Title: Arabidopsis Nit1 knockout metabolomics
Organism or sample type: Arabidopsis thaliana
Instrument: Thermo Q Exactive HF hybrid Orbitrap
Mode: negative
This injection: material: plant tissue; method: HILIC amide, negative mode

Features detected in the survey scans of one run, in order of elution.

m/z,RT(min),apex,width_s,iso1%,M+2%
387.082,9.85,2.8e5,2,-,-
318.998,9.86,9.6e5,2,-,-
194.180,9.87,3.8e5,2,-,-
95.802,9.87,2.8e5,5,-,-
216.909,9.88,3.8e6,6,-,-
195.926,9.88,3.7e6,4,-,-
97.958,9.88,3.3e6,3,-,-
96.697,9.88,8.2e5,3,-,-
97.222,9.88,7.5e5,2,-,-
79.956,9.88,7.4e5,3,-,-
259.839,9.88,6.8e5,4,-,-
314.877,9.88,5.5e5,5,-,-
232.883,9.88,5.5e5,5,-,-
195.677,9.88,4.7e5,2,-,-
198.918,9.88,4.4e5,4,-,-
194.182,9.88,4.4e5,2,-,-
178.912,9.88,3.8e5,3,-,-
198.927,9.88,3.8e5,2,-,-
330.842,9.88,3.3e5,5,-,-
95.804,9.88,3.1e5,3,-,-
369.039,9.88,2.8e5,6,-,-
91.002,9.89,2.0e6,23,-,-
96.963,9.91,1.9e6,4,-,-
97.963,9.91,4.6e5,3,-,-
218.905,9.91,3.7e5,6,-,-
535.037,9.91,3.0e5,2,-,-
194.913,9.91,4.8e5,3,-,-
96.968,9.92,1.1e6,3,-,-
336.859,9.94,4.2e5,6,-,-
115.002,9.95,6.8e5,3,-,-
231.931,9.95,3.5e5,4,-,-
318.998,9.96,3.1e6,2,8,4
191.019,9.96,2.3e6,2,5,-
195.050,9.96,1.4e6,3,6,-
282.953,9.96,1.3e6,3,-,-
221.030,9.96,1.3e6,2,8,-
149.045,9.96,1.0e6,3,-,-
306.998,9.96,9.8e5,2,-,-
209.030,9.96,8.2e5,2,6,-
101.023,9.96,7.6e5,7,-,-
